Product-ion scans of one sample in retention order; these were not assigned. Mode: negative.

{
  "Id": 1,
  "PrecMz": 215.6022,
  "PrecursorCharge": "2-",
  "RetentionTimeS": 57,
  "MZ": [218.9318, 200.8374, 194.9867, 186.8967, 166.9917, 157.8611, 147.6683, 125.8719, 122.8931, 118.6708, 104.5992, 60.6358],
  "rel": [344, 169, 276, 701, 302, 214, 162, 999, 407, 188, 192, 235]
}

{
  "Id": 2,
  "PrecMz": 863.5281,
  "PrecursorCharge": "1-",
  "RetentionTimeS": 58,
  "MZ": [703.1033, 389.4356, 302.1929, 213.0140, 60.9913],
  "rel": [499, 417, 880, 999, 734]
}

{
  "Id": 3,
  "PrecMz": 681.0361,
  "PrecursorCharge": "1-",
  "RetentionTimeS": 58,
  "MZ": [681.0375, 674.4973, 452.0370, 430.2670, 217.0484, 94.9040, 66.0606, 54.9828],
  "rel": [426, 307, 263, 279, 999, 252, 262, 273]
}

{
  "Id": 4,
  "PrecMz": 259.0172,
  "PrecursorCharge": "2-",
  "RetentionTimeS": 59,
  "MZ": [259.0173, 239.0130, 231.0252, 229.4785, 217.9844, 213.0138, 211.0156, 193.5213, 192.9889, 189.0152, 163.0169, 143.0107, 137.6549, 134.7989, 121.0285, 111.6469, 96.6577, 92.8711, 64.2460, 60.6673],
  "rel": [999, 58, 13, 13, 45, 258, 28, 13, 25, 13, 31, 103, 11, 13, 12, 12, 17, 13, 13, 18]
}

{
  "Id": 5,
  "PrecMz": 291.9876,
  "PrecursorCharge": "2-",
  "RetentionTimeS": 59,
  "MZ": [291.9874, 228.0250, 217.3233, 60.6946],
  "rel": [963, 999, 112, 53]
}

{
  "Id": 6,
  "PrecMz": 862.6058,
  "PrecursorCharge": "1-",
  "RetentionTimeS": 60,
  "MZ": [735.4857, 435.0252, 213.0150, 173.0481, 107.9338, 60.9915, 60.9887],
  "rel": [523, 753, 999, 511, 549, 594, 766]
}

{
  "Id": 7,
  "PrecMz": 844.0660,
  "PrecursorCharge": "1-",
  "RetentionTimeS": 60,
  "MZ": [302.2395, 281.3178, 199.8077, 60.9870],
  "rel": [958, 555, 491, 999]
}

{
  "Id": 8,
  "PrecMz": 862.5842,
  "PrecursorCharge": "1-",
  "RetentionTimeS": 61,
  "MZ": [421.9016, 218.9630, 218.9398, 213.0143],
  "rel": [510, 999, 900, 718]
}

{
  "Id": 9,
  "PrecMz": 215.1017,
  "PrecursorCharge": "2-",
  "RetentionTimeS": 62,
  "MZ": [218.9389, 194.9876, 186.8972, 166.9917, 157.8629, 125.8725, 122.8934, 74.3192, 70.7000, 70.5706, 61.9874, 61.7750, 60.6372],
  "rel": [377, 410, 801, 233, 300, 572, 999, 123, 114, 134, 174, 133, 184]
}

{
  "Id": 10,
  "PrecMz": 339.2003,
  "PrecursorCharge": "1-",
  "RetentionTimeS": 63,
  "MZ": [339.1995, 318.9825, 317.1532, 303.2220, 278.9997, 264.8666, 183.0115, 146.9384, 102.9471],
  "rel": [999, 49, 39, 41, 37, 33, 106, 40, 51]
}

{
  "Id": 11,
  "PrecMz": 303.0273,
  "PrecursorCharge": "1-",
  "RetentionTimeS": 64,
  "MZ": [303.0251, 282.9785, 257.0222, 217.1661, 216.9888],
  "rel": [105, 170, 999, 402, 136]
}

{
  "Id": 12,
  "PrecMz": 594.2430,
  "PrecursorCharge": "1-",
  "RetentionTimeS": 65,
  "MZ": [514.2845, 302.2353, 242.9595, 214.9134, 214.8875, 114.1146, 60.9598, 60.9566, 52.9857],
  "rel": [999, 205, 119, 529, 353, 102, 138, 232, 97]
}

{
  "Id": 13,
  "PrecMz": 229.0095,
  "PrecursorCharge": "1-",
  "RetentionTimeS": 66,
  "MZ": [229.0091],
  "rel": [999]
}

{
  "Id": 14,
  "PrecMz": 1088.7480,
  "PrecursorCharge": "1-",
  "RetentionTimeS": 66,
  "MZ": [1088.7323, 658.5973, 542.2568, 467.1184, 323.7931, 306.9134, 284.0142, 225.1603, 215.2373, 197.1288, 186.1237, 155.0819, 143.1185, 76.0567],
  "rel": [194, 162, 166, 143, 151, 165, 133, 179, 999, 484, 205, 265, 161, 127]
}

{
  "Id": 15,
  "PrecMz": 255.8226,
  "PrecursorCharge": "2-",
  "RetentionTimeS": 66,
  "MZ": [219.8451],
  "rel": [999]
}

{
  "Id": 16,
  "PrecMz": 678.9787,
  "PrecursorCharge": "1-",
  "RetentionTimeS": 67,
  "MZ": [563.8972, 515.2904, 314.9863, 307.9509, 190.2189, 166.9921, 69.0204, 60.9936, 54.8997, 53.9154, 50.9115],
  "rel": [278, 265, 269, 239, 283, 999, 229, 573, 248, 231, 241]
}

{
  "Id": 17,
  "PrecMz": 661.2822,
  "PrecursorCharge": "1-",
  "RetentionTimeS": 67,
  "MZ": [514.2839, 124.0063],
  "rel": [999, 73]
}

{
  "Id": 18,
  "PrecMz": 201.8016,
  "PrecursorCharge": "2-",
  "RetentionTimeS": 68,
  "MZ": [201.8016, 166.8324, 164.8354],
  "rel": [906, 311, 999]
}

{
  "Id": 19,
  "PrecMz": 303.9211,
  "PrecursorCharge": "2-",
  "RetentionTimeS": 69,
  "MZ": [303.9210, 267.9448, 244.9087, 214.9904, 214.9651, 208.9306, 207.9223, 196.8853, 184.8858, 183.8778, 178.9195, 171.9453, 159.8778, 157.8621, 148.9090, 142.8750, 141.8670, 125.8723, 124.0063, 122.8929, 60.9363],
  "rel": [530, 230, 47, 192, 65, 163, 86, 70, 119, 298, 85, 125, 75, 284, 500, 531, 132, 999, 84, 73, 77]
}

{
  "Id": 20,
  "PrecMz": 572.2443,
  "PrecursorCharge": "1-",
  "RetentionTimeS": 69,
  "MZ": [572.2431, 514.2852, 512.2681, 214.9602],
  "rel": [134, 999, 49, 52]
}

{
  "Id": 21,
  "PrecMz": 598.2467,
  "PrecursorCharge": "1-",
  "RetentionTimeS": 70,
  "MZ": [514.2843],
  "rel": [999]
}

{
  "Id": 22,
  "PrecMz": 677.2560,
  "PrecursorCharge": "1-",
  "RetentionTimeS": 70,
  "MZ": [514.3744, 514.2844, 214.9347, 124.0064, 60.9529],
  "rel": [49, 999, 229, 56, 51]
}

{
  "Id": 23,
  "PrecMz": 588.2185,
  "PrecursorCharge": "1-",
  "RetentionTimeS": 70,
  "MZ": [514.2840, 512.2674, 214.9293],
  "rel": [999, 46, 99]
}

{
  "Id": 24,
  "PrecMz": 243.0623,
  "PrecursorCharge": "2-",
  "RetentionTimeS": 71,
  "MZ": [243.0603, 225.1126, 200.0558, 169.0456, 153.0294, 152.0343, 140.0343, 122.0238, 111.0190, 110.0236, 82.0288, 78.9578, 66.0338],
  "rel": [128, 44, 275, 45, 101, 180, 102, 64, 48, 999, 181, 73, 70]
}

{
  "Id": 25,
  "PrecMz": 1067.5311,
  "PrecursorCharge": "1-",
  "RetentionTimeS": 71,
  "MZ": [615.0156, 563.8284, 514.2837, 296.6850, 258.2579, 147.8071],
  "rel": [73, 96, 999, 80, 70, 71]
}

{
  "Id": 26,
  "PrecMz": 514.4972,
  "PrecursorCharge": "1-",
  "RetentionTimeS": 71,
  "MZ": [218.8663, 218.8453, 201.9006, 140.0837, 106.9793],
  "rel": [999, 719, 538, 553, 716]
}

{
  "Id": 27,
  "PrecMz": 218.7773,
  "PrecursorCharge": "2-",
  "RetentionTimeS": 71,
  "MZ": [198.9991, 198.9802, 190.9883, 178.9929, 159.0455, 151.0259, 146.0816, 145.0609, 89.0234, 88.0393, 67.7568, 66.1953, 54.7103],
  "rel": [400, 420, 242, 317, 388, 423, 282, 545, 347, 999, 223, 209, 240]
}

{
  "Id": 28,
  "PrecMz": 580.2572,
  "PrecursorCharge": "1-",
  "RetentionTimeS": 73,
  "MZ": [576.0349, 512.2699, 456.2105, 434.8448, 404.2247, 388.8075, 367.0343, 218.9679, 191.9948, 145.8933, 124.0066, 119.0102],
  "rel": [177, 999, 175, 171, 152, 174, 268, 488, 177, 159, 147, 149]
}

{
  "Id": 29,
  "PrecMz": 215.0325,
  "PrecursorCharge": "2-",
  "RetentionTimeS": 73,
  "MZ": [217.5897, 205.1499, 198.1208, 197.1176, 194.9869, 183.5556, 170.1174, 166.9919, 154.1307, 153.1282, 143.0506, 128.9940, 120.8762, 114.5371, 103.0390, 96.9589, 94.6821, 89.0234, 60.6834, 59.0128, 58.6691],
  "rel": [796, 202, 992, 479, 687, 221, 422, 566, 750, 406, 226, 248, 186, 191, 907, 472, 227, 999, 303, 362, 235]
}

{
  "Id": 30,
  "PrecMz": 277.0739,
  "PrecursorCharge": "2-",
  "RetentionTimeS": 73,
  "MZ": [277.0738, 217.0520, 187.0413, 157.0304, 146.0819, 115.0197, 113.0234, 89.0232, 85.0282, 71.0127],
  "rel": [999, 288, 986, 632, 59, 481, 103, 208, 41, 91]
}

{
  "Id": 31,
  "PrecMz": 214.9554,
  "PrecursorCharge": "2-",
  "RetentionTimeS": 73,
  "MZ": [198.1207, 197.1366, 197.1180, 194.9867, 166.9919, 154.1306, 153.1279, 143.0512, 128.9947, 116.9950, 115.0196, 103.0390, 91.9380, 89.0234, 78.9579, 67.5394, 60.9835, 60.9806, 60.5763, 52.3068],
  "rel": [585, 186, 999, 431, 232, 334, 888, 153, 151, 106, 185, 279, 107, 470, 173, 95, 157, 142, 82, 98]
}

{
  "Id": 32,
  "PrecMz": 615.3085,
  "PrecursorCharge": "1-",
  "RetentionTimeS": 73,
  "MZ": [595.4459, 514.2874, 510.1524, 471.8109, 307.1567, 306.0773, 218.2262, 214.8405, 166.0982, 143.0457, 128.0343, 124.1402, 60.9805],
  "rel": [122, 103, 120, 110, 105, 364, 103, 999, 101, 474, 301, 101, 182]
}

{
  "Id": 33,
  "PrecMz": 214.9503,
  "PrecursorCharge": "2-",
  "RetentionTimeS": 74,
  "MZ": [198.1208, 197.1179, 196.1344, 194.9878, 166.9918, 154.1310, 153.1275, 143.0508, 132.6718, 115.0198, 103.0389, 101.6332, 96.9585, 89.0231, 87.0076, 62.4938, 60.7834, 50.5118],
  "rel": [358, 999, 118, 398, 171, 294, 993, 183, 83, 211, 222, 84, 89, 416, 74, 91, 156, 75]
}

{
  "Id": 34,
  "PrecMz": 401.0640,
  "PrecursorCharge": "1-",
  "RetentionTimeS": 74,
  "MZ": [401.0656, 394.9137, 380.9822, 341.0436, 329.3624, 311.0326, 257.0221, 217.7470, 163.1611, 127.0197, 125.0233, 101.0233, 71.0128, 52.9462, 51.8949],
  "rel": [825, 249, 242, 962, 238, 851, 999, 396, 261, 477, 514, 232, 503, 197, 258]
}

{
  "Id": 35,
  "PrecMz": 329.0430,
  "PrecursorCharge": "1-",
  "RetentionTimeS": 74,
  "MZ": [329.0430, 213.0139, 115.0197],
  "rel": [124, 42, 999]
}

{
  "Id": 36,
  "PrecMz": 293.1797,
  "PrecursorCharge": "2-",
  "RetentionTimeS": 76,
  "MZ": [293.1798, 252.9900, 229.0285, 215.9829, 193.1596, 124.0064, 112.9841, 96.9591],
  "rel": [999, 25, 33, 71, 43, 23, 33, 541]
}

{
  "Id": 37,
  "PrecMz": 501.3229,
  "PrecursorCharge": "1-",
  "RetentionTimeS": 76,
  "MZ": [501.3217, 452.9776, 302.2408, 248.2814, 60.9894],
  "rel": [999, 51, 88, 47, 77]
}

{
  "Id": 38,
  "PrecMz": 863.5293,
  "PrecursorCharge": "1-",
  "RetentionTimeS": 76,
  "MZ": [479.3854, 297.9147, 213.0137, 126.1244, 82.9128, 60.9886, 60.9857],
  "rel": [461, 460, 999, 418, 469, 535, 936]
}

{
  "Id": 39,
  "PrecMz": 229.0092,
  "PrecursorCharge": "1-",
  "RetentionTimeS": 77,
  "MZ": [229.0092, 215.2404],
  "rel": [999, 5]
}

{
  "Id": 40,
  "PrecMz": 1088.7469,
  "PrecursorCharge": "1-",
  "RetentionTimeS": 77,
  "MZ": [893.6117, 563.9554, 217.0557, 197.1286, 155.0820, 143.1180],
  "rel": [303, 226, 999, 573, 242, 315]
}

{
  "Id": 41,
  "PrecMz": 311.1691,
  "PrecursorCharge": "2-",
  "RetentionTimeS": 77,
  "MZ": [311.1691, 302.1795, 293.2097, 290.9850, 217.0463, 184.0188, 183.0116, 177.6656, 147.2629, 137.4948, 107.1723, 101.3378, 98.1495, 82.7163, 78.7561, 61.2122, 60.9894],
  "rel": [999, 15, 31, 33, 15, 23, 101, 11, 13, 12, 11, 13, 12, 13, 10, 16, 23]
}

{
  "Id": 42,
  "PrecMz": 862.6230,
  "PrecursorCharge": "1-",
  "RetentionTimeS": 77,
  "MZ": [493.9553, 366.8675, 352.1194, 352.0673, 302.1901, 213.0144, 103.0372, 80.0452, 71.9887, 60.9859],
  "rel": [544, 496, 406, 461, 999, 814, 418, 365, 406, 819]
}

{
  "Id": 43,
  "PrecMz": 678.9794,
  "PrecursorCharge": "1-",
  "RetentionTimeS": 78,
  "MZ": [651.9051, 322.2151, 316.6923, 181.8177, 166.9919, 165.0960, 124.0069, 115.9224, 60.9935],
  "rel": [225, 236, 205, 194, 999, 215, 215, 190, 495]
}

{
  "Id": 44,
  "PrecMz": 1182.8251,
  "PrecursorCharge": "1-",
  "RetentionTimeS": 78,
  "MZ": [790.2376, 461.3109, 302.1888, 130.9968],
  "rel": [999, 747, 899, 804]
}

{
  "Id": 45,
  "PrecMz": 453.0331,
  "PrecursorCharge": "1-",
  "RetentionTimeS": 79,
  "MZ": [453.0361, 413.8268, 407.2835, 337.1663, 213.0143, 143.0106, 81.9382],
  "rel": [999, 89, 105, 109, 633, 209, 92]
}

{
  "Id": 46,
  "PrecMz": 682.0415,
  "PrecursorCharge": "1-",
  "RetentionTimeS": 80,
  "MZ": [682.0457, 459.9694, 453.0337, 366.1117, 215.1166, 213.0140, 94.0213, 84.9131, 60.9065],
  "rel": [171, 169, 433, 155, 999, 165, 112, 115, 245]
}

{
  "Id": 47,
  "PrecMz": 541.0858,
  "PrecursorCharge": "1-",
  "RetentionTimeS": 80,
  "MZ": [497.0950, 217.1747, 213.0144, 195.0226, 124.0050],
  "rel": [999, 491, 467, 110, 105]
}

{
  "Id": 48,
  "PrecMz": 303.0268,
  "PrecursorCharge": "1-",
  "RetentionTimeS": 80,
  "MZ": [282.9791, 257.0223, 254.9838, 217.1630, 216.9893, 214.9888, 119.8637, 104.0918],
  "rel": [270, 999, 155, 522, 311, 142, 110, 115]
}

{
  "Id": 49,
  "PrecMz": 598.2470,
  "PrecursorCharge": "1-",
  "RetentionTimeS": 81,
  "MZ": [514.2841, 400.0693, 385.8504, 381.2314, 344.1303, 302.2352, 214.8889, 60.9618],
  "rel": [623, 96, 93, 101, 125, 180, 999, 231]
}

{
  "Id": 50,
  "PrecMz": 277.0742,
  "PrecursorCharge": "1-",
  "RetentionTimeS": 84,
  "MZ": [277.0740, 217.0523, 187.0415, 157.0307, 115.0198, 113.0234, 89.0234, 71.0127],
  "rel": [999, 336, 913, 632, 453, 107, 219, 91]
}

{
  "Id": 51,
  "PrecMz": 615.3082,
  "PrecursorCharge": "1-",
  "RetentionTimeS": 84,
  "MZ": [306.0782, 214.8408, 160.0070, 143.0462, 134.9059, 113.8697, 62.8921, 60.9813],
  "rel": [131, 999, 120, 181, 96, 90, 88, 135]
}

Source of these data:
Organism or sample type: Mus musculus
MS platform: Thermo Q Exactive HF-X Orbitrap
Material: liver
Method: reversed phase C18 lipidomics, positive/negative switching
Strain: C57BL/6J
Extract: water/methanol/MTBE liquid-liquid partition
Genotype: wild type
This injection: experimental factor(s): p53 +/+
Study: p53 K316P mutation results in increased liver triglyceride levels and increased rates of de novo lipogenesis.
